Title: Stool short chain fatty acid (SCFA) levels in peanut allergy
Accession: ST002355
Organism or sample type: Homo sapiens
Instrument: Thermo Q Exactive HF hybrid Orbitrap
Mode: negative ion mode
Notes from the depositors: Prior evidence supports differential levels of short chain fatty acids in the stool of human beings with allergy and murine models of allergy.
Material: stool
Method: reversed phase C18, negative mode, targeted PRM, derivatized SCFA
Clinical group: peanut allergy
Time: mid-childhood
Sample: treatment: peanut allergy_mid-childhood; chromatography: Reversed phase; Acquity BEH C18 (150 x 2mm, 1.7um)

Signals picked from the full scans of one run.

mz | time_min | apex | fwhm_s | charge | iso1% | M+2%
251.9952 | 6.84 | 1.7e4 | 2 | - | - | -
206.0931 | 6.84 | 1.7e4 | 3 | - | - | -
273.0743 | 6.84 | 1.6e4 | 5 | - | - | -
254.0792 | 6.84 | 1.6e4 | 2 | - | - | -
269.0895 | 6.84 | 1.6e4 | 2 | - | - | -
232.1202 | 6.84 | 1.4e4 | 3 | - | - | -
163.0253 | 6.84 | 2.1e4 | 3 | - | - | -
323.1376 | 6.84 | 1.8e4 | 7 | - | - | -
308.1001 | 6.84 | 1.6e4 | 4 | - | - | -
217.0919 | 6.84 | 1.6e4 | 2 | - | - | -
159.8930 | 6.85 | 1.8e4 | 2 | - | - | -
159.9809 | 6.85 | 1.7e4 | 5 | - | - | -
255.0735 | 6.85 | 1.4e4 | 3 | - | - | -
294.8702 | 6.85 | 1.3e4 | 7 | - | - | -
154.9227 | 6.85 | 1.3e4 | 5 | - | - | -
300.9023 | 6.85 | 1.2e4 | 2 | - | - | -
265.9107 | 6.86 | 1.8e4 | 6 | - | - | -
174.0301 | 6.86 | 2.7e4 | 16 | - | - | -
198.0414 | 6.86 | 1.7e4 | 2 | - | - | -
191.9304 | 6.86 | 1.5e4 | 2 | - | - | -
205.1090 | 6.86 | 1.5e4 | 2 | - | - | -
154.9273 | 6.87 | 1.5e4 | 3 | - | - | -
204.9341 | 6.87 | 1.5e4 | 2 | - | - | -
156.9746 | 6.88 | 1.4e4 | 3 | - | - | -
269.0894 | 6.89 | 2.1e4 | 3 | - | - | -
249.0894 | 6.89 | 1.9e4 | 4 | - | - | -
351.1326 | 6.89 | 1.8e4 | 10 | - | - | -
278.1161 | 6.89 | 1.7e4 | 1 | - | - | -
265.1057 | 6.89 | 1.6e4 | 5 | - | - | -
163.8965 | 6.89 | 1.4e4 | 2 | - | - | -
292.1307 | 6.89 | 2.0e4 | 3 | - | - | -
191.9306 | 6.89 | 1.7e4 | 4 | - | - | -
247.9236 | 6.89 | 1.6e4 | 4 | - | - | -
187.0727 | 6.90 | 2.5e4 | 6 | - | - | -
221.0789 | 6.90 | 2.2e4 | 10 | - | - | -
206.0759 | 6.90 | 1.9e4 | 15 | - | - | -
244.1203 | 6.90 | 1.9e4 | 16 | - | - | -
313.1170 | 6.90 | 1.8e4 | 13 | - | - | -
309.1108 | 6.90 | 1.6e4 | 2 | - | - | -
308.1001 | 6.90 | 1.5e4 | 4 | - | - | -
174.0501 | 6.90 | 1.7e4 | 2 | - | - | -
163.0256 | 6.90 | 1.6e4 | 2 | - | - | -
245.1043 | 6.90 | 1.5e4 | 2 | - | - | -
238.0580 | 6.90 | 1.4e4 | 3 | - | - | -
251.9952 | 6.90 | 1.4e4 | 7 | - | - | -
286.0948 | 6.91 | 2.2e4 | 12 | - | - | -
340.1164 | 6.91 | 2.2e4 | 10 | - | - | -
245.0681 | 6.91 | 2.1e4 | 10 | - | - | -
225.0780 | 6.91 | 2.0e4 | 12 | - | - | -
241.0498 | 6.91 | 2.0e4 | 19 | - | - | -
194.0759 | 6.91 | 2.0e4 | 13 | - | - | -
217.1091 | 6.91 | 1.7e4 | 2 | - | - | -
206.0930 | 6.91 | 1.7e4 | 2 | - | - | -
215.0338 | 6.91 | 1.6e4 | 6 | - | - | -
187.0386 | 6.91 | 1.6e4 | 10 | - | - | -
308.1267 | 6.91 | 2.0e4 | 36 | - | - | -
291.0848 | 6.91 | 1.8e4 | 5 | - | - | -
254.0792 | 6.91 | 1.8e4 | 8 | - | - | -
227.9665 | 6.91 | 1.4e4 | 12 | - | - | -
261.0741 | 6.92 | 2.3e4 | 7 | - | - | -
227.0936 | 6.92 | 2.1e4 | 42 | - | - | -
294.1211 | 6.92 | 2.0e4 | 5 | - | - | -
230.0782 | 6.92 | 1.8e4 | 3 | - | - | -
182.9209 | 6.92 | 1.8e4 | 6 | - | - | -
295.0950 | 6.92 | 1.8e4 | 11 | - | - | -
263.0788 | 6.92 | 1.8e4 | 4 | - | - | -
282.0845 | 6.92 | 1.7e4 | 3 | - | - | -
228.0523 | 6.92 | 1.7e4 | 8 | - | - | -
209.0790 | 6.92 | 1.6e4 | 6 | - | - | -
226.1096 | 6.92 | 1.4e4 | 2 | - | - | -
171.0402 | 6.92 | 2.0e4 | 11 | - | - | -
257.8192 | 6.93 | 2.8e4 | 65 | - | - | -
167.8359 | 6.93 | 2.6e4 | 20 | - | - | -
169.8328 | 6.93 | 2.5e4 | 2 | - | - | -
163.8965 | 6.93 | 1.6e4 | 2 | - | - | -
275.9061 | 6.93 | 1.5e4 | 4 | - | - | -
217.0919 | 6.93 | 2.3e4 | 10 | - | - | -
197.0577 | 6.93 | 2.0e4 | 12 | - | - | -
331.1162 | 6.93 | 1.7e4 | 3 | - | - | -
188.0673 | 6.93 | 1.6e4 | 3 | - | - | -
160.8918 | 6.93 | 1.3e4 | 4 | - | - | -
296.0902 | 6.94 | 1.6e4 | 3 | - | - | -
292.8724 | 6.95 | 1.5e4 | 2 | - | - | -
279.1104 | 6.95 | 1.4e4 | 6 | - | - | -
265.8899 | 6.95 | 1.4e4 | 4 | - | - | -
189.9233 | 6.95 | 1.1e4 | 2 | - | - | -
187.0728 | 6.96 | 2.5e4 | 6 | - | - | -
283.1058 | 6.96 | 1.9e4 | 7 | - | - | -
269.0895 | 6.96 | 1.6e4 | 2 | - | - | -
206.0931 | 6.96 | 1.4e4 | 2 | - | - | -
265.9106 | 6.97 | 1.8e4 | 6 | - | - | -
163.0254 | 6.97 | 1.7e4 | 3 | - | - | -
248.8999 | 6.97 | 1.5e4 | 4 | - | - | -
306.1110 | 6.97 | 2.0e4 | 2 | - | - | -
236.1150 | 6.97 | 1.6e4 | 8 | - | - | -
307.1061 | 6.97 | 1.5e4 | 3 | - | - | -
152.0013 | 6.97 | 1.4e4 | 2 | - | - | -
248.8870 | 6.97 | 1.3e4 | 4 | - | - | -
320.8864 | 6.98 | 1.9e4 | 4 | - | - | -
241.8919 | 6.98 | 1.8e4 | 4 | - | - | -
186.9289 | 6.98 | 3.0e4 | 216 | - | - | -
197.9226 | 6.98 | 2.7e4 | 114 | - | - | -
216.9368 | 6.98 | 1.9e4 | 6 | - | - | -
190.8878 | 6.98 | 1.8e4 | 5 | - | - | -
202.1093 | 6.98 | 1.7e4 | 10 | - | - | -
271.1315 | 6.98 | 1.6e4 | 2 | - | - | -
261.0741 | 6.98 | 1.6e4 | 2 | - | - | -
275.8797 | 6.99 | 2.1e4 | 53 | - | - | -
187.0812 | 6.99 | 2.0e4 | 23 | - | - | -
171.0305 | 7.00 | 2.1e4 | 7 | - | - | -
228.9633 | 7.00 | 1.7e4 | 11 | - | - | -
161.0559 | 7.00 | 2.1e4 | 11 | - | - | -
245.1043 | 7.00 | 1.8e4 | 5 | - | - | -
221.0868 | 7.00 | 1.5e4 | 2 | - | - | -
314.1374 | 7.01 | 2.2e4 | 32 | - | - | -
296.0901 | 7.01 | 2.2e4 | 3 | - | - | -
182.9210 | 7.01 | 3.1e4 | 5 | - | - | -
255.8221 | 7.01 | 3.1e4 | 67 | - | - | -
199.8989 | 7.01 | 1.9e4 | 6 | - | - | -
251.1148 | 7.01 | 1.6e4 | 3 | - | - | -
187.0729 | 7.02 | 3.8e4 | 5 | - | - | -
161.0543 | 7.02 | 2.4e4 | 15 | - | - | -
304.1053 | 7.02 | 2.1e4 | 17 | - | - | -
294.1211 | 7.02 | 1.9e4 | 4 | - | - | -
346.1271 | 7.02 | 1.6e4 | 3 | - | - | -
314.1010 | 7.02 | 3.3e4 | 5 | - | - | -
252.1103 | 7.02 | 2.7e4 | 18 | - | - | -
299.1262 | 7.02 | 2.6e4 | 17 | - | - | -
171.0402 | 7.02 | 2.6e4 | 4 | - | - | -
272.0793 | 7.02 | 2.5e4 | 19 | - | - | -
251.9950 | 7.02 | 2.4e4 | 12 | - | - | -
197.0828 | 7.02 | 2.4e4 | 17 | - | - | -
205.0839 | 7.02 | 2.3e4 | 21 | - | - | -
206.0760 | 7.02 | 2.0e4 | 8 | - | - | -
278.1158 | 7.02 | 2.0e4 | 8 | - | - | -
249.1104 | 7.02 | 1.7e4 | 7 | - | - | -
259.0011 | 7.03 | 3.0e4 | 29 | - | - | -
319.1161 | 7.03 | 2.7e4 | 2 | - | - | -
313.1057 | 7.03 | 2.7e4 | 10 | - | - | -
182.8960 | 7.03 | 2.4e4 | 10 | - | - | -
163.0255 | 7.03 | 2.2e4 | 2 | - | - | -
335.1377 | 7.03 | 2.1e4 | 2 | - | - | -
321.1218 | 7.03 | 2.1e4 | 12 | - | - | -
304.1165 | 7.03 | 1.9e4 | 14 | - | - | -
353.1483 | 7.03 | 1.4e4 | 3 | - | - | -
275.1264 | 7.04 | 2.2e4 | 17 | - | - | -
238.0580 | 7.04 | 2.0e4 | 3 | - | - | -
209.1041 | 7.04 | 2.0e4 | 6 | - | - | -
256.1203 | 7.04 | 1.7e4 | 5 | - | - | -
289.9368 | 7.04 | 1.6e4 | 8 | - | - | -
182.9209 | 7.04 | 3.3e4 | 3 | - | - | -
342.1321 | 7.04 | 2.4e4 | 19 | - | - | -
168.9886 | 7.04 | 1.9e4 | 5 | - | - | -
297.1364 | 7.05 | 4.5e4 | 5 | - | - | -
320.0236 | 7.05 | 3.1e4 | 6 | - | - | -
163.9073 | 7.05 | 2.3e4 | 17 | - | - | -
260.9609 | 7.05 | 1.8e4 | 3 | - | - | -
463.1927 | 7.05 | 3.6e4 | 2 | - | - | -
317.0248 | 7.05 | 3.2e4 | 4 | - | - | -
482.1278 | 7.05 | 3.1e4 | 2 | - | - | -
208.9334 | 7.05 | 2.9e4 | 7 | - | - | -
199.0467 | 7.05 | 1.7e4 | 2 | - | - | -
313.0290 | 7.06 | 4.6e4 | 6 | - | - | -
243.0885 | 7.06 | 3.4e4 | 9 | - | - | -
359.0348 | 7.06 | 3.4e4 | 5 | - | - | -
199.0388 | 7.06 | 3.1e4 | 34 | - | - | -
188.0652 | 7.06 | 2.4e4 | 29 | - | - | -
167.0647 | 7.06 | 2.0e4 | 53 | - | - | -
150.0299 | 7.06 | 1.9e4 | 2 | - | - | -
292.8724 | 7.06 | 1.7e4 | 2 | - | - | -
248.0745 | 7.06 | 4.5e4 | 6 | - | - | -
311.9928 | 7.06 | 3.4e4 | 6 | - | - | -
316.9479 | 7.06 | 3.4e4 | 151 | - | - | -
339.9661 | 7.06 | 3.2e4 | 5 | - | - | -
378.9186 | 7.06 | 3.1e4 | 12 | - | - | -
245.1302 | 7.06 | 2.6e4 | 5 | - | - | -
186.0434 | 7.06 | 2.5e4 | 9 | - | - | -
199.0829 | 7.06 | 2.5e4 | 4 | - | - | -
327.0971 | 7.06 | 2.3e4 | 4 | - | - | -
216.9368 | 7.06 | 2.2e4 | 14 | - | - | -
176.9596 | 7.06 | 2.0e4 | 23 | - | - | -
178.0250 | 7.06 | 1.9e4 | 12 | - | - | -
200.0227 | 7.06 | 1.8e4 | 7 | - | - | -
183.0404 | 7.06 | 1.5e4 | 2 | - | - | -
309.9948 | 7.07 | 3.7e4 | 6 | - | - | -
182.9207 | 7.07 | 3.3e4 | 3 | - | - | -
422.1847 | 7.07 | 3.1e4 | 4 | - | - | -
304.9140 | 7.07 | 3.0e4 | 149 | - | - | -
461.1769 | 7.07 | 1.9e4 | 2 | - | - | -
187.9412 | 7.07 | 1.9e4 | 10 | - | - | -
327.0847 | 7.07 | 4.5e4 | 6 | - | - | -
198.1165 | 7.07 | 3.4e4 | 6 | - | - | -
204.9343 | 7.07 | 2.7e4 | 8 | - | - | -
354.0322 | 7.07 | 1.9e4 | 3 | - | - | -
295.0948 | 7.07 | 1.7e4 | 3 | - | - | -
187.0385 | 7.09 | 2.4e4 | 5 | - | - | -
241.0102 | 7.09 | 1.8e4 | 3 | - | - | -
347.9980 | 7.09 | 1.8e4 | 5 | - | - | -
306.0499 | 7.09 | 1.7e4 | 2 | - | - | -
253.1207 | 7.09 | 1.7e4 | 3 | - | - | -
